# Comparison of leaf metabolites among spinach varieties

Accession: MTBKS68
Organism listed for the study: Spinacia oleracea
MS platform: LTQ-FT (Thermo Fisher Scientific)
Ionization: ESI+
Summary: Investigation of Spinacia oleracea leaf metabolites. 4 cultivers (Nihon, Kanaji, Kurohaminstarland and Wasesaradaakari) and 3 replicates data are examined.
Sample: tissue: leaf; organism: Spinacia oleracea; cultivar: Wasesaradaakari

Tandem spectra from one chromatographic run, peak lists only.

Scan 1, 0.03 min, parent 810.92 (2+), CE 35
Ion m/z | 1222.61 | 1221.53 | 1166.60 | 1165.50 | 1164.50 | 1066.45 | 1065.50 | 994.39 | 793.41 | 792.78 | 788.53 | 787.88 | 736.98 | 736.35 | 728.01 | 727.27 | 722.52 | 680.41 | 679.78 | 665.95 | 439.17 | 308.15
int | 6 | 13 | 4 | 15 | 27 | 4 | 13 | 6 | 8 | 7 | 10 | 20 | 53 | 100 | 7 | 5 | 22 | 33 | 46 | 21 | 4 | 4

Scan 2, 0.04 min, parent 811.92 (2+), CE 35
Ion m/z | 1223.51 | 1222.49 | 1166.45 | 1165.52 | 1164.61 | 1067.44 | 1066.55 | 995.41 | 802.25 | 794.02 | 788.92 | 737.50 | 736.75 | 728.96 | 728.03 | 723.84 | 723.09 | 680.92 | 680.19 | 666.93 | 666.16 | 308.15
int | 9 | 4 | 16 | 10 | 7 | 7 | 5 | 3 | 4 | 8 | 27 | 100 | 45 | 7 | 3 | 4 | 19 | 48 | 27 | 14 | 9 | 3

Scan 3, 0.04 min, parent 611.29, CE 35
Ion m/z | 594.10 | 593.17 | 579.26 | 578.53 | 450.15 | 449.17 | 448.17 | 438.11 | 437.18 | 436.28 | 399.23 | 398.24 | 397.24 | 370.14 | 369.16 | 368.19 | 367.21 | 366.28 | 365.24 | 236.31 | 196.17 | 195.19
int | 6 | 5 | 33 | 8 | 100 | 70 | 21 | 11 | 10 | 5 | 80 | 74 | 34 | 9 | 8 | 6 | 10 | 8 | 5 | 6 | 8 | 11

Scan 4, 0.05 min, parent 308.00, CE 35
Ion m/z | 280.04 | 265.99 | 245.14 | 244.10 | 238.04 | 216.12 | 209.13 | 208.14 | 202.12 | 180.15 | 175.04
int | 100 | 48 | 10 | 82 | 4 | 2 | 7 | 8 | 27 | 4 | 8

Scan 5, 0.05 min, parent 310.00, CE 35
Ion m/z | 282.02 | 267.95 | 247.12 | 246.04 | 245.12 | 244.14 | 240.07 | 211.12 | 210.08 | 209.16 | 208.11 | 204.03 | 202.03 | 180.12 | 177.04 | 175.01
int | 100 | 49 | 7 | 55 | 7 | 28 | 3 | 3 | 4 | 7 | 5 | 17 | 11 | 2 | 8 | 3

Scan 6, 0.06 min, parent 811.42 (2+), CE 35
Ion m/z | 1223.66 | 1222.54 | 1221.43 | 1166.56 | 1165.57 | 1164.54 | 1066.46 | 1065.35 | 995.49 | 994.26 | 793.70 | 788.49 | 737.47 | 736.75 | 728.09 | 723.02 | 680.58 | 679.77 | 671.40 | 666.58 | 665.88 | 308.28
int | 3 | 8 | 3 | 6 | 17 | 8 | 8 | 5 | 5 | 3 | 17 | 19 | 26 | 100 | 7 | 15 | 54 | 10 | 3 | 12 | 7 | 4

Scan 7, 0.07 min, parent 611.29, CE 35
Ion m/z | 594.20 | 579.32 | 578.34 | 566.04 | 450.18 | 449.20 | 448.23 | 438.23 | 437.16 | 436.24 | 399.20 | 398.22 | 397.18 | 370.25 | 369.26 | 368.37 | 367.21 | 366.23 | 365.23 | 236.30 | 196.14 | 195.17
int | 8 | 41 | 7 | 7 | 100 | 72 | 28 | 14 | 10 | 8 | 95 | 65 | 38 | 9 | 6 | 6 | 13 | 8 | 8 | 7 | 7 | 17

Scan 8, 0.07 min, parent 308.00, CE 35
Ion m/z | 280.06 | 266.02 | 245.04 | 244.08 | 237.93 | 209.18 | 208.01 | 202.05 | 180.26 | 175.05
int | 100 | 56 | 10 | 92 | 3 | 9 | 7 | 29 | 3 | 8

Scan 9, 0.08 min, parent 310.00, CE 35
Ion m/z | 282.00 | 268.01 | 247.14 | 246.05 | 245.16 | 244.08 | 239.95 | 225.01 | 218.02 | 211.21 | 210.19 | 209.14 | 208.06 | 204.02 | 202.12 | 176.92 | 175.07
int | 100 | 52 | 8 | 53 | 6 | 24 | 3 | 3 | 3 | 2 | 3 | 6 | 3 | 19 | 11 | 5 | 3

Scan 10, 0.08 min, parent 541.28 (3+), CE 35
Ion m/z | 737.31 | 736.53 | 680.04 | 626.41 | 582.94 | 525.62 | 509.68 | 497.86 | 491.39
int | 6 | 100 | 7 | 2 | 3 | 6 | 7 | 3 | 13

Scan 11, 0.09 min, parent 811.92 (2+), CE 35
Ion m/z | 1223.62 | 1222.55 | 1167.69 | 1166.56 | 1165.48 | 1164.40 | 1067.46 | 1066.50 | 996.46 | 995.30 | 802.27 | 794.19 | 788.92 | 737.54 | 736.77 | 723.95 | 723.29 | 682.27 | 680.89 | 680.15 | 667.51 | 666.67
int | 9 | 4 | 4 | 13 | 11 | 5 | 5 | 7 | 3 | 4 | 3 | 9 | 27 | 100 | 49 | 4 | 13 | 5 | 58 | 21 | 4 | 16

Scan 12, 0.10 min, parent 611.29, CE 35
Ion m/z | 593.28 | 579.23 | 578.61 | 450.12 | 449.18 | 448.35 | 438.17 | 437.16 | 436.17 | 399.20 | 398.22 | 397.19 | 370.15 | 369.19 | 368.18 | 367.17 | 366.19 | 365.32 | 237.24 | 236.19 | 196.12 | 195.09
int | 5 | 37 | 9 | 100 | 55 | 20 | 14 | 11 | 5 | 82 | 68 | 34 | 9 | 7 | 5 | 12 | 8 | 5 | 5 | 7 | 10 | 12

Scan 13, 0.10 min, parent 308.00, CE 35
Ion m/z | 280.00 | 265.95 | 245.15 | 244.09 | 237.98 | 216.16 | 209.10 | 208.08 | 202.09 | 180.12 | 175.09
int | 100 | 49 | 12 | 84 | 2 | 3 | 9 | 9 | 26 | 4 | 8

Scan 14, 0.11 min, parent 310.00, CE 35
Ion m/z | 282.04 | 267.93 | 247.13 | 246.05 | 245.13 | 244.03 | 240.04 | 211.10 | 210.20 | 209.10 | 208.16 | 204.03 | 201.98 | 177.11 | 175.17
int | 100 | 49 | 8 | 58 | 6 | 27 | 3 | 2 | 3 | 7 | 6 | 19 | 8 | 5 | 3

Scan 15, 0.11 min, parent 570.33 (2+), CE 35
Ion m/z | 561.51 | 548.48 | 541.46 | 540.08 | 539.38 | 505.97 | 491.88 | 483.46 | 482.75 | 448.94 | 408.44
int | 12 | 2 | 100 | 2 | 6 | 7 | 4 | 2 | 3 | 2 | 3

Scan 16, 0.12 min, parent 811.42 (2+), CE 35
Ion m/z | 1223.48 | 1222.57 | 1221.74 | 1166.58 | 1165.52 | 1164.45 | 1066.48 | 1065.29 | 995.45 | 794.18 | 793.27 | 788.49 | 737.41 | 736.72 | 728.15 | 723.51 | 722.75 | 680.51 | 679.79 | 667.02 | 666.30 | 456.29
int | 3 | 8 | 5 | 5 | 21 | 9 | 7 | 4 | 3 | 8 | 5 | 25 | 36 | 100 | 9 | 4 | 16 | 58 | 9 | 4 | 15 | 3

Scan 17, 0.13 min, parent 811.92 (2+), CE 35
Ion m/z | 1223.57 | 1222.63 | 1167.52 | 1166.54 | 1165.55 | 1164.61 | 1067.45 | 1066.50 | 1065.46 | 995.53 | 794.10 | 789.06 | 788.43 | 737.49 | 736.80 | 728.52 | 723.92 | 723.25 | 680.92 | 680.17 | 666.93 | 666.17
int | 8 | 7 | 5 | 18 | 12 | 8 | 7 | 6 | 4 | 4 | 16 | 24 | 4 | 100 | 58 | 7 | 4 | 15 | 53 | 26 | 16 | 8

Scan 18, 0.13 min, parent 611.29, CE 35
Ion m/z | 593.29 | 579.24 | 578.31 | 450.19 | 449.23 | 448.31 | 438.20 | 437.16 | 436.14 | 399.25 | 398.23 | 397.22 | 370.32 | 369.38 | 368.25 | 367.25 | 366.23 | 365.27 | 237.30 | 236.19 | 196.24 | 195.21
int | 7 | 44 | 5 | 100 | 65 | 28 | 10 | 12 | 6 | 89 | 77 | 42 | 8 | 7 | 6 | 11 | 8 | 6 | 5 | 9 | 10 | 17

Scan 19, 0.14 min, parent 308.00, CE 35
Ion m/z | 280.12 | 265.91 | 245.14 | 244.07 | 216.02 | 209.10 | 208.17 | 202.11 | 180.21 | 175.15
int | 100 | 49 | 13 | 85 | 2 | 9 | 6 | 27 | 2 | 11

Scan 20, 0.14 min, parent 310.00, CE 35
Ion m/z | 281.94 | 267.95 | 247.18 | 246.11 | 245.19 | 244.12 | 240.03 | 211.17 | 210.16 | 209.20 | 208.13 | 204.01 | 202.03 | 177.15 | 175.21
int | 100 | 48 | 8 | 55 | 7 | 27 | 3 | 2 | 3 | 6 | 5 | 20 | 9 | 5 | 3

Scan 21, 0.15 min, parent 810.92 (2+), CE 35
Ion m/z | 1222.59 | 1221.52 | 1166.55 | 1165.54 | 1164.55 | 1066.55 | 1065.46 | 994.53 | 794.11 | 793.38 | 792.76 | 788.04 | 780.22 | 736.93 | 736.30 | 728.29 | 727.52 | 722.51 | 680.07 | 666.41 | 665.78 | 308.19
int | 6 | 11 | 3 | 15 | 31 | 5 | 16 | 7 | 3 | 9 | 6 | 34 | 3 | 78 | 100 | 3 | 7 | 22 | 98 | 13 | 15 | 5

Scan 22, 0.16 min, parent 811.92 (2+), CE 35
Ion m/z | 1223.57 | 1222.56 | 1167.65 | 1166.50 | 1165.53 | 1164.49 | 1067.59 | 1066.57 | 995.50 | 794.55 | 793.81 | 788.93 | 737.44 | 736.64 | 728.52 | 723.40 | 722.73 | 680.95 | 680.15 | 666.95 | 666.13 | 308.22
int | 6 | 4 | 4 | 17 | 12 | 6 | 6 | 5 | 3 | 7 | 6 | 27 | 100 | 31 | 7 | 14 | 4 | 46 | 25 | 14 | 6 | 3

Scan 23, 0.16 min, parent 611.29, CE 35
Ion m/z | 594.19 | 593.09 | 579.22 | 450.24 | 449.23 | 448.29 | 438.26 | 437.21 | 436.27 | 399.34 | 398.23 | 397.13 | 369.27 | 368.28 | 367.27 | 366.14 | 365.12 | 237.30 | 236.22 | 197.24 | 196.24 | 195.19
int | 6 | 6 | 55 | 100 | 61 | 22 | 8 | 5 | 5 | 70 | 58 | 33 | 6 | 6 | 14 | 6 | 7 | 5 | 4 | 4 | 8 | 10

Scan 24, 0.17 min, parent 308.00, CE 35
Ion m/z | 280.03 | 266.02 | 245.04 | 244.07 | 238.02 | 222.95 | 216.08 | 209.18 | 208.15 | 202.12 | 180.21 | 174.98
int | 100 | 52 | 11 | 94 | 3 | 2 | 2 | 8 | 8 | 30 | 3 | 8

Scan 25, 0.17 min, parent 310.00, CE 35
Ion m/z | 282.02 | 267.96 | 247.17 | 246.08 | 245.19 | 244.08 | 240.01 | 211.06 | 210.15 | 209.18 | 208.17 | 204.12 | 203.52 | 202.06 | 180.09 | 177.15 | 174.98
int | 100 | 48 | 8 | 60 | 9 | 30 | 2 | 3 | 3 | 7 | 4 | 16 | 2 | 8 | 2 | 5 | 3

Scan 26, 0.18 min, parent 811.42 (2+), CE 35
Ion m/z | 1222.60 | 1221.53 | 1166.62 | 1165.48 | 1164.45 | 1066.40 | 1065.44 | 994.42 | 801.71 | 793.95 | 793.14 | 788.90 | 788.14 | 736.99 | 736.31 | 728.09 | 723.50 | 722.70 | 680.95 | 680.13 | 666.90 | 666.08
int | 8 | 9 | 4 | 18 | 20 | 7 | 10 | 7 | 5 | 6 | 11 | 5 | 29 | 100 | 70 | 6 | 4 | 22 | 12 | 79 | 4 | 22

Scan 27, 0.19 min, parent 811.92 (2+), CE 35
Ion m/z | 1223.56 | 1222.65 | 1166.50 | 1165.50 | 1164.53 | 1067.43 | 1066.50 | 1065.54 | 794.21 | 789.46 | 788.76 | 737.50 | 736.77 | 728.91 | 728.08 | 724.04 | 723.26 | 680.92 | 680.18 | 667.44 | 666.58 | 308.19
int | 9 | 6 | 18 | 13 | 9 | 7 | 6 | 4 | 15 | 9 | 18 | 100 | 49 | 4 | 4 | 4 | 18 | 51 | 29 | 4 | 22 | 4

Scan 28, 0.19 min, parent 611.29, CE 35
Ion m/z | 594.21 | 579.33 | 578.51 | 566.21 | 450.20 | 449.21 | 448.24 | 438.25 | 437.23 | 436.19 | 399.25 | 398.28 | 397.29 | 370.28 | 369.23 | 368.23 | 367.25 | 366.28 | 365.13 | 236.14 | 196.24 | 195.20
int | 6 | 37 | 8 | 5 | 100 | 68 | 18 | 14 | 9 | 6 | 81 | 71 | 39 | 7 | 10 | 5 | 15 | 11 | 6 | 6 | 8 | 13

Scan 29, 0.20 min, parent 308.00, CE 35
Ion m/z | 280.09 | 265.97 | 245.05 | 244.06 | 238.07 | 222.97 | 216.18 | 209.15 | 208.14 | 201.99 | 180.19 | 175.00
int | 100 | 44 | 11 | 86 | 3 | 2 | 2 | 10 | 8 | 30 | 3 | 8

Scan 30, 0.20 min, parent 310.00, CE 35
Ion m/z | 281.97 | 268.04 | 247.12 | 246.10 | 245.18 | 244.11 | 239.98 | 225.14 | 211.09 | 210.21 | 209.16 | 208.09 | 204.06 | 201.98 | 177.15 | 175.05
int | 100 | 53 | 7 | 55 | 5 | 32 | 3 | 3 | 4 | 3 | 8 | 4 | 19 | 10 | 7 | 3

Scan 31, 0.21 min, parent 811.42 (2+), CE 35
Ion m/z | 1223.53 | 1222.58 | 1166.56 | 1165.54 | 1164.53 | 1067.43 | 1066.51 | 1065.60 | 995.42 | 794.42 | 793.48 | 788.97 | 788.31 | 737.89 | 736.87 | 727.98 | 723.57 | 722.87 | 681.03 | 680.22 | 666.42 | 308.16
int | 2 | 8 | 4 | 15 | 6 | 3 | 7 | 4 | 2 | 4 | 7 | 6 | 11 | 5 | 100 | 6 | 2 | 7 | 12 | 44 | 15 | 2

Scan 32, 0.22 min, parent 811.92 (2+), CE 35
Ion m/z | 1223.63 | 1221.61 | 1166.52 | 1165.53 | 1164.50 | 1067.45 | 1066.41 | 995.56 | 802.41 | 794.04 | 788.93 | 737.95 | 737.33 | 736.69 | 728.22 | 723.45 | 722.66 | 681.51 | 680.87 | 680.17 | 667.52 | 666.52
int | 11 | 4 | 22 | 10 | 7 | 5 | 5 | 4 | 4 | 13 | 31 | 29 | 100 | 26 | 5 | 18 | 4 | 10 | 46 | 24 | 7 | 14

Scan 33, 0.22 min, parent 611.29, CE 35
Ion m/z | 594.40 | 579.24 | 578.43 | 450.14 | 449.19 | 448.22 | 438.17 | 437.15 | 436.16 | 399.21 | 398.20 | 397.18 | 370.21 | 369.19 | 368.19 | 367.24 | 366.19 | 365.17 | 237.24 | 236.22 | 196.16 | 195.12
int | 6 | 42 | 8 | 100 | 72 | 25 | 12 | 7 | 5 | 86 | 60 | 35 | 8 | 7 | 6 | 12 | 9 | 6 | 5 | 5 | 9 | 12

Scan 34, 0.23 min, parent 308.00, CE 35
Ion m/z | 279.98 | 265.93 | 245.10 | 244.06 | 238.04 | 223.12 | 215.97 | 209.16 | 208.02 | 202.08 | 180.04 | 175.00
int | 100 | 48 | 15 | 89 | 3 | 3 | 2 | 9 | 7 | 31 | 3 | 7

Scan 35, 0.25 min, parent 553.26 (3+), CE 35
Ion m/z | 733.54 | 732.86 | 701.47 | 691.39 | 690.45 | 682.50 | 681.63 | 676.49 | 669.13 | 632.00 | 622.77 | 621.91 | 575.41 | 541.86 | 538.45 | 533.58 | 532.27 | 529.15 | 489.57 | 481.43 | 457.06 | 425.92
int | 15 | 12 | 34 | 10 | 100 | 16 | 14 | 36 | 11 | 62 | 10 | 17 | 41 | 34 | 14 | 25 | 10 | 11 | 11 | 10 | 20 | 27

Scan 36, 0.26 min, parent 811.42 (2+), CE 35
Ion m/z | 1223.75 | 1222.60 | 1221.59 | 1166.63 | 1165.56 | 1164.48 | 1066.46 | 1065.46 | 995.38 | 802.08 | 793.51 | 788.46 | 737.95 | 736.94 | 736.33 | 727.76 | 723.50 | 722.81 | 680.92 | 680.19 | 666.29 | 307.97
int | 3 | 7 | 4 | 4 | 18 | 6 | 9 | 4 | 3 | 3 | 9 | 19 | 6 | 100 | 12 | 6 | 6 | 12 | 19 | 48 | 12 | 2

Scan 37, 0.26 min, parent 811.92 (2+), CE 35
Ion m/z | 1223.57 | 1222.57 | 1167.57 | 1166.50 | 1165.58 | 1164.64 | 1067.43 | 1066.44 | 995.45 | 794.07 | 789.52 | 788.82 | 737.42 | 736.67 | 729.00 | 728.22 | 723.60 | 722.80 | 680.92 | 680.15 | 666.74 | 665.97
int | 8 | 5 | 5 | 15 | 10 | 7 | 6 | 4 | 4 | 13 | 5 | 19 | 100 | 32 | 4 | 6 | 12 | 5 | 47 | 23 | 14 | 5

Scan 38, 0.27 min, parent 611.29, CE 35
Ion m/z | 593.22 | 579.14 | 450.17 | 449.20 | 448.30 | 438.24 | 437.17 | 436.22 | 399.28 | 398.25 | 397.23 | 370.24 | 369.22 | 368.18 | 367.20 | 366.30 | 365.20 | 237.22 | 236.19 | 197.22 | 196.13 | 195.13
int | 6 | 44 | 100 | 71 | 26 | 12 | 9 | 6 | 86 | 58 | 40 | 8 | 8 | 5 | 10 | 9 | 6 | 6 | 8 | 5 | 9 | 15

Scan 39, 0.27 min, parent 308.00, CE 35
Ion m/z | 280.00 | 265.96 | 245.09 | 244.06 | 238.01 | 223.02 | 216.19 | 209.18 | 208.13 | 202.02 | 180.21 | 175.12
int | 100 | 52 | 13 | 91 | 4 | 3 | 4 | 8 | 8 | 29 | 4 | 10

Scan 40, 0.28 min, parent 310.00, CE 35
Ion m/z | 282.00 | 267.96 | 247.12 | 246.05 | 245.23 | 244.10 | 239.97 | 225.05 | 211.20 | 210.21 | 209.11 | 208.15 | 204.11 | 202.04 | 180.17 | 177.00 | 175.01
int | 100 | 54 | 7 | 56 | 7 | 27 | 2 | 2 | 2 | 3 | 6 | 5 | 16 | 8 | 2 | 5 | 3

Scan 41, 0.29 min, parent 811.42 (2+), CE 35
Ion m/z | 1222.80 | 1221.98 | 1166.59 | 1165.60 | 1164.63 | 1067.43 | 1066.45 | 1065.39 | 793.84 | 793.12 | 788.46 | 737.43 | 736.71 | 728.04 | 723.56 | 722.80 | 681.00 | 680.23 | 671.73 | 666.66 | 665.85 | 308.26
int | 5 | 6 | 7 | 21 | 12 | 4 | 11 | 6 | 9 | 5 | 25 | 43 | 100 | 7 | 4 | 20 | 14 | 50 | 5 | 18 | 9 | 6

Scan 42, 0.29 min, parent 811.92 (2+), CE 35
Ion m/z | 1223.59 | 1222.70 | 1166.54 | 1165.55 | 1164.51 | 1067.56 | 1066.41 | 1065.51 | 996.52 | 995.39 | 794.17 | 788.90 | 737.43 | 736.62 | 728.55 | 724.03 | 723.29 | 681.40 | 680.60 | 671.90 | 666.99 | 666.13
int | 6 | 4 | 15 | 11 | 4 | 5 | 5 | 4 | 4 | 4 | 10 | 21 | 100 | 25 | 5 | 4 | 14 | 11 | 55 | 5 | 13 | 5

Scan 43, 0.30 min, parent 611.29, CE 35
Ion m/z | 594.31 | 579.28 | 578.36 | 450.11 | 449.18 | 448.16 | 438.16 | 437.17 | 436.15 | 399.22 | 398.24 | 397.22 | 370.23 | 369.23 | 368.25 | 367.26 | 366.27 | 365.17 | 237.24 | 236.16 | 196.16 | 195.15
int | 6 | 41 | 7 | 100 | 82 | 21 | 13 | 11 | 6 | 85 | 77 | 37 | 7 | 10 | 6 | 10 | 11 | 6 | 7 | 8 | 9 | 18

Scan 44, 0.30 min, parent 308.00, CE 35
Ion m/z | 280.02 | 265.94 | 245.03 | 244.04 | 238.10 | 223.07 | 216.22 | 209.17 | 208.15 | 201.99 | 180.18 | 175.15
int | 100 | 55 | 14 | 92 | 2 | 2 | 2 | 9 | 9 | 32 | 4 | 11

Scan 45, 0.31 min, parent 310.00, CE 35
Ion m/z | 282.02 | 267.93 | 247.14 | 246.07 | 245.22 | 244.06 | 240.04 | 211.19 | 210.13 | 209.13 | 208.12 | 204.05 | 202.03 | 177.09 | 175.08
int | 100 | 50 | 7 | 56 | 10 | 26 | 2 | 4 | 3 | 7 | 5 | 21 | 9 | 6 | 3

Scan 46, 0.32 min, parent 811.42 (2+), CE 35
Ion m/z | 1223.49 | 1222.48 | 1221.42 | 1166.59 | 1165.44 | 1164.50 | 1066.50 | 1065.53 | 995.37 | 994.38 | 794.38 | 793.66 | 788.99 | 788.27 | 737.91 | 736.92 | 728.13 | 723.03 | 680.57 | 679.87 | 666.91 | 666.10
int | 2 | 6 | 2 | 4 | 12 | 7 | 6 | 3 | 3 | 2 | 3 | 8 | 7 | 12 | 5 | 100 | 8 | 17 | 45 | 12 | 4 | 9

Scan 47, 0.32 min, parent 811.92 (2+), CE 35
Ion m/z | 1223.53 | 1222.62 | 1166.53 | 1165.44 | 1164.49 | 1067.51 | 1066.55 | 1065.53 | 802.54 | 794.49 | 793.75 | 788.94 | 737.41 | 736.68 | 728.87 | 728.12 | 724.01 | 723.22 | 680.93 | 680.17 | 666.83 | 666.08
int | 8 | 5 | 15 | 11 | 6 | 7 | 4 | 4 | 5 | 4 | 6 | 28 | 100 | 32 | 4 | 6 | 4 | 15 | 46 | 24 | 9 | 10

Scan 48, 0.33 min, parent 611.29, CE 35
Ion m/z | 593.44 | 579.23 | 578.61 | 450.14 | 449.18 | 448.23 | 438.17 | 437.21 | 436.29 | 399.29 | 398.19 | 397.17 | 370.20 | 369.19 | 368.13 | 367.17 | 366.19 | 365.20 | 237.17 | 236.17 | 196.12 | 195.14
int | 6 | 39 | 7 | 100 | 70 | 22 | 15 | 10 | 5 | 87 | 69 | 34 | 6 | 8 | 5 | 10 | 11 | 7 | 6 | 7 | 6 | 16

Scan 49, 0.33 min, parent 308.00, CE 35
Ion m/z | 279.98 | 265.97 | 245.17 | 244.09 | 238.07 | 209.18 | 208.14 | 201.99 | 180.17 | 175.13
int | 100 | 44 | 12 | 83 | 2 | 7 | 8 | 28 | 3 | 8

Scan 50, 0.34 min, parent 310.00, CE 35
Ion m/z | 281.97 | 267.95 | 247.08 | 246.06 | 245.10 | 244.10 | 240.04 | 225.02 | 211.13 | 210.13 | 209.08 | 208.19 | 204.07 | 202.11 | 180.16 | 176.96 | 175.08
int | 100 | 55 | 8 | 58 | 7 | 27 | 3 | 3 | 4 | 3 | 6 | 5 | 18 | 10 | 2 | 7 | 3

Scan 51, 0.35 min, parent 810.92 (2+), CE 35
Ion m/z | 1222.51 | 1221.63 | 1166.54 | 1165.57 | 1164.49 | 1066.49 | 1065.41 | 994.42 | 793.82 | 793.11 | 788.43 | 787.81 | 737.45 | 736.54 | 727.68 | 723.14 | 722.31 | 680.94 | 680.03 | 666.03 | 456.32 | 308.22
int | 4 | 7 | 3 | 8 | 16 | 4 | 7 | 4 | 4 | 9 | 12 | 14 | 6 | 100 | 4 | 8 | 10 | 3 | 55 | 12 | 2 | 2

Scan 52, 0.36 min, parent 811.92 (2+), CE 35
Ion m/z | 1223.53 | 1222.56 | 1167.54 | 1166.52 | 1165.53 | 1164.61 | 1067.65 | 995.61 | 794.20 | 789.52 | 788.77 | 738.60 | 737.48 | 736.75 | 728.01 | 724.11 | 723.21 | 681.85 | 680.88 | 680.18 | 666.91 | 666.12
int | 7 | 6 | 5 | 25 | 17 | 13 | 6 | 6 | 19 | 7 | 28 | 6 | 100 | 45 | 5 | 8 | 19 | 6 | 65 | 38 | 17 | 11

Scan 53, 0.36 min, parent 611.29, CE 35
Ion m/z | 594.20 | 579.18 | 450.19 | 449.23 | 448.19 | 438.13 | 437.11 | 436.15 | 434.98 | 399.31 | 398.23 | 397.20 | 370.22 | 369.20 | 368.19 | 367.20 | 366.22 | 365.13 | 237.16 | 236.13 | 196.24 | 195.20
int | 5 | 40 | 100 | 68 | 17 | 9 | 9 | 6 | 3 | 77 | 66 | 32 | 7 | 6 | 4 | 9 | 11 | 6 | 3 | 6 | 8 | 15

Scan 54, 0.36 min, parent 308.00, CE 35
Ion m/z | 280.02 | 265.91 | 245.14 | 244.06 | 237.96 | 209.20 | 208.15 | 202.09 | 180.20 | 175.15
int | 100 | 48 | 14 | 89 | 3 | 9 | 8 | 29 | 3 | 8

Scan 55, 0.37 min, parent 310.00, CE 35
Ion m/z | 282.10 | 267.96 | 247.03 | 246.05 | 245.23 | 244.06 | 239.99 | 225.05 | 211.25 | 210.16 | 209.23 | 208.09 | 204.09 | 202.04 | 180.11 | 177.13
int | 100 | 51 | 8 | 55 | 9 | 28 | 3 | 2 | 2 | 3 | 6 | 5 | 19 | 10 | 2 | 6

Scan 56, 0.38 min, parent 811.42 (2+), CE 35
Ion m/z | 1223.51 | 1222.50 | 1221.55 | 1166.57 | 1165.50 | 1164.55 | 1067.49 | 1066.52 | 1065.41 | 794.09 | 793.32 | 788.98 | 788.28 | 737.47 | 736.70 | 728.03 | 722.73 | 680.96 | 680.18 | 671.45 | 666.32 | 308.25
int | 3 | 8 | 4 | 6 | 17 | 11 | 3 | 7 | 5 | 8 | 6 | 4 | 20 | 29 | 100 | 7 | 13 | 9 | 54 | 3 | 17 | 3

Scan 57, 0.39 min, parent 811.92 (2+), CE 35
Ion m/z | 1223.59 | 1222.54 | 1167.58 | 1166.50 | 1165.55 | 1164.86 | 1067.50 | 1066.42 | 802.63 | 795.02 | 794.07 | 788.94 | 738.40 | 737.48 | 736.70 | 728.28 | 723.43 | 722.53 | 680.92 | 680.15 | 666.98 | 666.19
int | 9 | 6 | 4 | 21 | 9 | 5 | 6 | 8 | 3 | 4 | 11 | 27 | 5 | 100 | 50 | 6 | 15 | 7 | 53 | 26 | 11 | 14

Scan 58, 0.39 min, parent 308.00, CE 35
Ion m/z | 280.01 | 265.95 | 245.14 | 244.07 | 222.99 | 209.19 | 208.06 | 202.06 | 180.12 | 175.04
int | 100 | 52 | 12 | 91 | 2 | 12 | 8 | 31 | 3 | 7

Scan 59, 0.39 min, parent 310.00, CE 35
Ion m/z | 282.11 | 267.97 | 247.13 | 246.07 | 245.20 | 244.06 | 240.03 | 225.06 | 211.15 | 210.25 | 209.17 | 208.13 | 204.11 | 202.15 | 180.14 | 177.13 | 175.13
int | 100 | 52 | 6 | 54 | 6 | 25 | 3 | 2 | 3 | 3 | 6 | 6 | 17 | 7 | 4 | 5 | 2

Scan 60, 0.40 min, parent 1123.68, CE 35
Ion m/z | 1106.64 | 1096.50 | 1066.52 | 1038.50 | 995.63
int | 20 | 3 | 100 | 3 | 6

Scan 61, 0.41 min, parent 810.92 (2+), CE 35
Ion m/z | 1222.59 | 1221.56 | 1165.52 | 1164.50 | 1066.50 | 1065.43 | 995.54 | 994.42 | 801.74 | 793.91 | 793.17 | 788.06 | 780.36 | 736.99 | 736.34 | 728.42 | 727.64 | 723.62 | 722.56 | 680.13 | 666.02 | 308.18
int | 8 | 12 | 16 | 24 | 7 | 12 | 4 | 6 | 3 | 4 | 10 | 25 | 3 | 58 | 100 | 3 | 9 | 3 | 20 | 87 | 17 | 4

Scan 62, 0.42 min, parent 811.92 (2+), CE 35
Ion m/z | 1223.50 | 1222.58 | 1166.51 | 1165.59 | 1164.61 | 1067.39 | 1066.51 | 995.45 | 802.48 | 794.05 | 789.40 | 788.79 | 737.43 | 736.67 | 728.17 | 723.49 | 722.76 | 681.39 | 680.62 | 679.77 | 666.89 | 666.18
int | 7 | 4 | 15 | 11 | 7 | 4 | 7 | 4 | 4 | 12 | 6 | 20 | 100 | 31 | 5 | 12 | 5 | 11 | 52 | 8 | 13 | 7

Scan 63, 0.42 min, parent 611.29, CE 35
Ion m/z | 579.31 | 578.07 | 566.14 | 450.27 | 449.21 | 448.22 | 438.17 | 437.15 | 436.35 | 399.20 | 398.24 | 397.24 | 370.13 | 369.14 | 368.14 | 367.16 | 366.24 | 365.26 | 237.26 | 236.26 | 196.23 | 195.14
int | 45 | 6 | 7 | 100 | 67 | 19 | 13 | 8 | 6 | 77 | 57 | 38 | 9 | 8 | 5 | 8 | 11 | 7 | 5 | 8 | 10 | 12
